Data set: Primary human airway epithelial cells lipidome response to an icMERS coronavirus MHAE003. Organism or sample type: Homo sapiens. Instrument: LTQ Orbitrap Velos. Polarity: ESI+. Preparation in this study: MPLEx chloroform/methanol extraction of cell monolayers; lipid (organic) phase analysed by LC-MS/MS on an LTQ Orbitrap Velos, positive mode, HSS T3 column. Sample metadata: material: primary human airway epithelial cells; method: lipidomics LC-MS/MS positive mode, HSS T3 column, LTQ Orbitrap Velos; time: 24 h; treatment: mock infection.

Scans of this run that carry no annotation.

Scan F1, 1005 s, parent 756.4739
739.6744 100
487.5307 23
657.0167 15
738.7223 11
531.6105 5
657.7866 4
513.5143 4
372.3481 3

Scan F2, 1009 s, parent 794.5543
647.4285 100
563.3702 68
665.4384 19
277.2165 11
233.1901 8
581.3813 8
629.4184 5
133.0860 4

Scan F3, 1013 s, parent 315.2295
296.7707 100
195.2338 85
173.1639 72
203.2027 61
287.1837 41
231.2286 30
280.3487 27
209.2305 21
213.2620 19
277.9472 16
263.8948 14
108.9736 13
195.9591 13
173.9115 12
177.1522 12
215.2348 10
123.1162 10
217.2764 8

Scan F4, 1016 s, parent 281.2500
264.3030 100
169.2078 44
155.1694 34
207.2009 29
221.2325 22
109.0782 21
151.1864 19
205.1872 18
197.2216 18
183.1468 16
137.1800 15
149.1438 13
153.1802 10
193.2395 9
157.1911 6
262.0915 6
219.2583 5

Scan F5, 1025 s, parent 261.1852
163.1926 100
135.1642 50
244.2078 21
187.2323 16
175.2182 8
137.1297 5
214.1166 4
245.9725 3
123.1554 3

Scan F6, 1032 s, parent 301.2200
217.2716 100
264.2661 86
245.2366 76
201.1763 65
149.1650 30
259.2714 29
292.2883 27
265.2939 25
141.1239 24
241.2826 11
201.8407 8
272.7392 7
245.9158 7

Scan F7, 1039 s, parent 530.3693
373.3083 100
485.5287 77
404.3961 25
403.4366 18
512.6078 16
359.3581 15
336.4001 13
335.3734 11
486.5470 11
511.8384 10
235.1898 8
209.2620 8
484.9181 7
291.3605 7
472.5084 7
177.2156 7
467.5657 6
513.4468 6

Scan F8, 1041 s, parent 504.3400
374.2993 100
373.3074 47
486.4051 39
375.2834 35
487.4188 15
209.1486 6
210.1721 5
235.1838 5
322.3422 4
236.1795 4
278.3032 3

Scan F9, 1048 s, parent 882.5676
467.5275 100
581.5836 86
782.8448 75
298.3325 67
668.6841 55
499.4579 41
865.8253 35
795.8710 20
750.8180 13
826.6348 9
847.6017 8
864.4406 6
184.1809 5
227.2228 5
742.6952 5
777.8073 4
739.8944 4
865.2031 4

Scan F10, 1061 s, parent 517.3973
431.4978 100
487.5703 44
364.4020 25
461.4674 22
499.5184 6
362.3813 6
390.4439 4
363.3968 4
500.5617 3

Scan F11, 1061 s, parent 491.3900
491.3936 100
379.2692 63
105.0700 4
106.0733 2

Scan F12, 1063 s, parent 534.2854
105.0699 100
249.1120 26
119.0491 16
195.0028 7
121.0648 4
129.0546 3
111.0441 3

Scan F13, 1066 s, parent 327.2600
169.1742 100
214.2520 14
309.3329 12
70.0820 7
151.1772 7
169.9470 5

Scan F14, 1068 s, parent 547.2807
461.3831 100
349.2585 49
133.0859 23
435.3187 23
103.0390 16
165.0909 13
121.0648 12
291.2321 11
393.3208 10
247.2051 6
292.2354 6
177.1118 5
147.0804 4
209.1172 4
434.3762 3
474.3930 3

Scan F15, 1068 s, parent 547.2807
529.5360 100
461.5356 94
530.5341 73
435.4422 35
349.3650 21
417.4265 6
528.6005 4
517.6891 4
474.4870 3

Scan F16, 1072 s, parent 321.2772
209.2121 100
209.8320 12
237.2646 6
263.3201 4
304.3532 4

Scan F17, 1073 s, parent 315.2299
297.2735 100
259.2544 27
165.2021 24
209.2003 22
287.3393 18
233.1967 16
245.2715 11
215.2113 8
255.2702 8
210.2173 7
193.2268 7
269.3130 7
256.3062 6
298.9078 6
135.0943 6
243.3006 6
203.2199 5
133.1561 5

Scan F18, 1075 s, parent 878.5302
843.8121 100
271.1080 83
861.9054 32
843.1338 29
385.2509 22
229.2415 13
499.5016 11
801.7734 10
613.5999 9
612.8964 7
457.4805 7
403.3585 7
498.7737 7
841.8790 7
271.8167 6
517.5242 6
571.5542 6
384.3283 6

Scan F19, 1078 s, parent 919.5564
901.4921 100
831.9169 72
883.7126 62
832.9200 57
888.0751 38
856.8096 38
834.6888 34
860.4215 33
902.9812 31
857.6809 30
902.3123 27
495.4605 25
890.1786 23
874.6581 23
734.0530 21
446.7263 21
833.5940 21
593.5309 20

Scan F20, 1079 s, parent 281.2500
263.3015 100
223.2504 11
235.2954 11
264.2539 8
224.2732 7
207.2132 6
165.1463 5
151.1938 4
239.2558 4
221.2770 3
206.2446 3
141.1405 3
209.1283 3

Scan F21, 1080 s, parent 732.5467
133.0860 100
184.0733 43
177.1120 27
117.0911 16
131.0705 5
97.1012 4
257.2472 4
111.1170 4
221.1384 3

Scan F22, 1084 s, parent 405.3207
251.2684 100
387.4037 72
390.4431 35
279.1760 14
369.4456 14
303.3688 13
388.4468 12
389.3682 11
347.3563 9
363.3724 9
375.4145 8
345.3752 8
359.3698 7
349.3711 6
304.3081 6
377.3925 6
360.3718 6
373.2794 4

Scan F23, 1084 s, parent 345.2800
328.3452 100
327.3775 65
310.3768 21
299.2895 9
223.2472 7
301.3726 7
329.3281 7
289.3102 6
149.1117 5
303.3352 5
300.3576 5
261.2501 5
313.3789 5
285.3342 4
288.3608 4
217.2616 4
243.2650 3
292.3206 3

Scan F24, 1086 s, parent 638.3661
509.4230 100
621.6271 74
283.1809 42
321.3596 32
620.6641 28
151.0548 20
327.2486 16
195.2332 12
508.5458 12
629.6815 9
253.2759 8
575.6343 8
619.8510 7
233.2733 7
525.6518 6
239.1908 6
603.5483 5
255.3091 5

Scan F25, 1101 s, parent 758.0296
340.0044 100
299.0613 50
359.0283 42
149.0449 31
281.0511 29
184.0734 26
415.0352 24
341.0168 20
355.0698 19
221.0831 18
167.0559 16
225.0428 15
239.0956 11
344.9749 9
429.0917 7
645.4643 5
285.0104 4
346.0606 4

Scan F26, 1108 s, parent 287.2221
245.2774 100
231.2806 76
203.2460 45
177.1918 42
165.2116 33
241.2661 31
227.2573 30
189.1969 28
135.0813 22
229.2644 21
199.2383 19
191.1956 12
228.2129 9
243.2982 8
270.3008 6
179.2092 6
187.1418 5
150.0198 5

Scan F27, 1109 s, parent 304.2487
286.2960 100
287.1742 23
191.8305 20
276.2795 17
219.9265 13
260.0086 9
268.7175 5
269.7278 5
190.7696 5
232.2141 5
127.1008 4
145.1554 3

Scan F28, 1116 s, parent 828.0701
454.1545 100
811.3099 45
340.1155 26
810.7094 13
809.8650 5
741.7566 5
740.8354 4
452.9729 3

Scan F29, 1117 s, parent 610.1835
355.0702 100
285.0098 27
221.0843 24
299.0620 22
239.0949 16
149.0450 14
103.0391 11
281.0513 11
415.0367 10
400.9851 10
418.9958 8
167.0555 6
344.9767 4
133.0860 4

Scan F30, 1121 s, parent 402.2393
318.2586 100
384.4178 52
383.4541 47
385.3359 33
357.4076 16
339.3798 12
343.3680 11
366.4516 9
345.3640 7
301.2050 5
321.3582 5
358.2098 5
370.3924 5
341.4138 5
299.2769 4
394.2271 4

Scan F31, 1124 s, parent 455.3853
437.4821 100
438.5344 54
410.4942 48
395.4592 33
409.4496 24
399.4380 14
419.4791 9
249.2862 8
311.3738 8
333.2789 8
353.4028 8
267.3203 8
396.6960 7
447.0450 7
423.5202 6
425.1933 6
436.4563 6
325.4001 5

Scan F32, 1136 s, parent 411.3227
393.4787 100
289.2845 34
394.4556 20
355.3496 20
299.3279 11
337.3560 8
369.3422 8
273.3304 5
261.3004 4
295.1653 3
341.3776 3
191.2285 3

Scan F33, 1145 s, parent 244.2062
227.2218 100
146.0833 13
200.2514 12
199.2010 8
208.2014 5

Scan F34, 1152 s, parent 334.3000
131.0971 100
113.0688 30
316.3531 21
83.0876 12
317.2614 10
211.2700 8
299.3511 4
149.1210 4
302.3243 4
95.1076 4
125.1635 3

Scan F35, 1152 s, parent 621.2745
621.2737 100
565.2112 90
509.1491 13
433.1179 10
377.0555 5

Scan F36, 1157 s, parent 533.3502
515.4923 100
475.4693 35
473.5230 33
525.0850 29
487.5856 21
516.7339 21
488.4902 17
524.2409 15
459.5445 15
419.4331 14
445.2975 14
514.5305 14
393.4487 11
436.6569 11
501.3789 10
477.6659 10
430.4570 10
446.6877 9

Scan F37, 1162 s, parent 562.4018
103.0391 100
104.0424 21
292.2353 14
165.0914 13
121.0648 10
291.2328 9
363.1718 8
133.0854 7
105.0433 6
248.2085 6
147.0649 6
247.2076 5
122.0679 5
281.2455 5
166.0944 4
209.1175 4
109.1013 4
249.2133 4

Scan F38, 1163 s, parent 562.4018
544.5508 100
545.5643 64
418.4129 61
504.5364 35
417.4127 24
543.7867 23
553.3660 18
475.4304 13
419.3757 12
291.2481 12
235.2331 11
503.6007 11
502.5725 11
526.2461 10
236.1601 9
501.4455 8
499.4486 8
450.4388 8

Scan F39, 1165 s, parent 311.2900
293.3413 100
109.1342 82
165.1868 76
123.1524 54
233.2856 49
179.2240 47
137.1362 40
205.2455 31
127.1258 29
177.1955 17
219.2490 13
97.1293 12
183.2260 7
139.1858 6
141.1192 5
276.3047 4
197.2458 4
165.9612 4

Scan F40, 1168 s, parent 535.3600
475.4137 100
517.5442 28
255.2422 15
477.4737 9
516.8963 8
476.3776 8
256.2216 6
479.5155 5
499.5409 4
335.1697 4
526.0995 4
518.6038 4
526.9219 3
474.4018 3
505.5160 3
489.5449 3

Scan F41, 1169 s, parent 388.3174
371.4056 100
370.3845 86
332.2517 56
353.3885 33
325.3615 32
343.3554 32
352.3622 17
330.3986 16
331.3611 11
307.3548 10
328.2743 7
351.3118 7
346.4124 6
344.1984 4
304.2986 4
265.3175 4
261.2823 3

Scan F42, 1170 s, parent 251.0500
233.2797 100
123.1144 14
194.2369 14
209.2209 11
175.1325 11
215.2668 9
135.1371 8
124.0151 8
153.1820 6
140.1560 5
175.8581 5
126.9792 4
155.2032 3
177.2051 3
210.1596 3

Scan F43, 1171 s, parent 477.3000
421.3674 100
420.3886 35
365.2670 10
459.4535 10
433.3525 9
364.2838 6
434.3633 4

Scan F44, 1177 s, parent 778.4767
115.0755 100
189.0939 4
97.0650 3

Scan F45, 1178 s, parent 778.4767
271.1086 100
729.5936 95
156.9721 65
760.6818 24
761.7920 20
229.1878 19
385.3138 13
728.4421 12
687.4686 11
457.4065 8
499.3274 6
615.5972 6
573.4475 6
511.5863 5
343.3586 5
498.4423 5
743.7406 5
613.5341 5

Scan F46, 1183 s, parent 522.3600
504.5689 100
184.2114 92
477.5146 12
505.2069 8

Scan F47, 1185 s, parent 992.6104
184.0732 100
104.1070 74
496.3392 67
497.3423 62
478.3292 11
479.3323 10
185.0770 10
105.1102 9

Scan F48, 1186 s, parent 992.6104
496.5045 100
497.4641 96
600.6065 41
599.6110 33
479.5299 18
478.4982 14
511.5567 7
510.5762 7
518.5112 4

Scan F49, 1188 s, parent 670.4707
653.5948 100
652.8704 69
611.4949 56
196.2411 34
659.2996 14
612.6893 11
625.6306 10
635.6666 9
654.5943 9
607.5674 9
419.4850 8
518.6057 7
589.7116 7
638.6232 7
614.9017 7
571.5947 6
496.5568 6
515.6162 6

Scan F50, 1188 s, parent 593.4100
133.0859 100
405.0854 98
103.0391 88
283.2633 86
537.1722 77
184.0735 56
195.0370 55
95.0852 45
488.7552 42
136.0330 36
411.3049 36
575.1218 36
223.0494 35

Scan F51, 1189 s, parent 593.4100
535.5186 100
534.5161 25
575.6115 22
576.5788 10
581.8647 10
561.6019 9
585.1279 7
533.5117 6
557.7099 4
481.7154 3
584.4865 3

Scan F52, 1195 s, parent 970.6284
952.9657 100
926.7236 65
309.3047 57
533.3641 57
711.7627 54
953.8022 53
943.9237 52
518.4944 38
479.5383 37
903.7074 31
938.8879 31
816.6934 30
776.6876 29
800.8455 29
841.5803 29
915.7545 29
685.6837 28
935.8693 27

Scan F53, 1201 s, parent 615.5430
504.6857 100
364.4261 80
604.5194 60
140.1829 57
598.7151 57
390.4722 45
475.6726 35
477.7793 29
597.6392 27
486.6552 20
559.6421 18
607.3560 18
583.6641 13
497.3136 11
363.7768 9

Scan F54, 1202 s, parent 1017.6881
184.0734 100
496.3401 26
104.1072 19
522.3557 6
478.3297 4

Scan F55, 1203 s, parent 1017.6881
496.5390 100
522.5181 95
625.6581 43
478.5336 13
504.5542 11
510.5380 9
679.7358 6
536.6393 5
523.1349 5
999.9227 3

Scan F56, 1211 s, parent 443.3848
387.3990 100
299.3010 53
385.4340 42
341.2570 38
434.6750 38
424.7084 37
371.4557 31
331.1701 26
369.3812 25
384.4077 23
388.1773 21
386.4148 20
303.3284 20
399.3595 17
351.3603 14
415.4846 13
298.2955 12
215.2082 12

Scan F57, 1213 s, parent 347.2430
291.2362 100
329.3725 22
235.2026 18
193.1094 4

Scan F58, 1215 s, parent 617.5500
557.6294 100
462.6915 95
365.4367 55
599.5736 54
600.6849 49
460.6886 36
609.1469 32
479.3769 23
559.6459 21
487.8141 20
506.8444 20
519.5187 20
606.1644 19
558.6337 18
417.5051 18
418.4885 17
392.4519 17
560.6341 15

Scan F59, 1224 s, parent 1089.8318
615.7518 100
614.8241 18
1072.8503 4
1033.9534 3
1059.1223 3

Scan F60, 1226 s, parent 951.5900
364.1751 100
363.1721 88
420.2373 29
365.1776 28
498.2566 25
307.1090 22
419.2359 20
308.1132 19
421.2419 14
437.2044 9
519.2601 8
103.0395 6
133.0860 5
199.1331 5
309.2743 5
475.3887 4
309.1192 4
509.0507 4

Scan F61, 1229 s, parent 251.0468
233.2721 100
154.1693 49
167.1675 19
234.2582 14
195.2296 13
178.1347 13
177.0514 13
153.1801 12
194.1748 11
111.0562 9
175.1989 8
137.1818 6
187.2324 6
139.1532 6
209.2436 6
215.2450 6
99.1283 5
223.1675 4

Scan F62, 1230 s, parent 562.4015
544.6759 100
504.5368 63
499.4501 59
503.5657 33
545.6237 31
502.5078 27
543.7302 19
517.5505 19
554.1887 17
550.8530 15
475.3804 15
431.5179 13
551.5952 13
432.4967 12
530.6418 12
518.8043 11
501.4445 10
450.5137 9

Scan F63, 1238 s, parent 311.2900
151.1613 100
165.2122 48
123.1672 40
111.1475 23
137.1143 18
294.0210 16
151.9776 12
219.2157 12
169.1295 11
167.2010 11
149.1795 8
223.2346 8
183.1288 7
253.3069 5
165.9568 3
153.1778 3
155.1317 3

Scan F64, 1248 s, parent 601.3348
583.5906 100
584.6851 76
590.2870 45
544.6567 13
487.5327 13
489.6845 12
565.6284 11
415.4527 10
592.9617 9
541.5441 9
527.5976 9
262.1877 9
498.4482 7
542.5502 6
531.5633 6
335.2415 6
540.5690 6
545.4766 5

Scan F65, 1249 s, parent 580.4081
522.5089 100
520.5718 12
562.5571 8
563.6526 7
521.5339 5
489.3999 5
535.6055 4
571.9813 3

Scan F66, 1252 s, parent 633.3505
597.5378 100
419.3530 44
216.1517 17
615.6486 6
383.3145 6
567.5517 6
521.5639 5
616.6957 5
520.5708 4
501.4154 3
570.6229 3

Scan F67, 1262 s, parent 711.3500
653.2992 100
711.3495 75
597.2355 10
255.2319 8
259.1693 7
369.1826 6
283.2636 3

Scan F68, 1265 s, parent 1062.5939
1045.8622 100
1045.1316 28
593.6593 14
877.8940 14
777.7236 11
1000.0287 10
725.6486 9
544.5308 8
959.8102 8
996.8256 7
1035.6219 6
876.3370 6
619.5884 6
346.2293 6
433.3283 6
947.0001 6
255.2941 5
1044.0836 5

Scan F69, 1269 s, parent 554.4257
537.5967 100
511.4265 18
536.6954 5

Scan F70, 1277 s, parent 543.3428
525.6025 100
526.5341 37
480.3978 34
215.1840 31
485.4915 29
508.6092 25
511.4541 19
498.5132 18
534.9664 15
524.6773 14
413.7181 12
532.0140 12
422.3687 11
487.4846 11
486.5167 10
477.6543 10
365.4217 10
403.4893 9

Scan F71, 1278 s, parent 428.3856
383.4565 100
410.4871 53
285.1883 51
411.4160 41
382.4279 19
318.9994 18
341.2005 14
270.3187 11
370.1091 8
209.1614 7
372.4286 5
384.4422 3
393.4366 3
340.3589 3
364.8256 3

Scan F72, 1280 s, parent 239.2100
221.2563 100
182.2137 38
222.2089 34
167.1778 16
138.1488 11
164.1741 9
203.2612 5
140.0981 4
179.1653 4
133.1642 4
155.2040 4
178.1895 3
165.1228 3

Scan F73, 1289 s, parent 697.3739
639.3209 100
255.2317 82
611.3264 58
369.1826 36
103.0390 33
697.3675 28
256.2352 23
583.2571 14
433.1521 9
269.2472 8
577.5320 5
253.1362 4
462.5498 4
631.5020 4
377.0878 3
179.0612 3
524.5303 3
214.1318 3

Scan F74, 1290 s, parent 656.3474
639.5921 100
611.6151 27
638.8011 24
597.5400 19
581.4799 18
621.7585 8
598.5192 8
600.5974 7
595.5087 7
570.6767 6
544.5617 6
607.5925 6
457.3624 5
610.0289 4
624.5853 4
593.6907 4
637.4337 3
541.5880 3
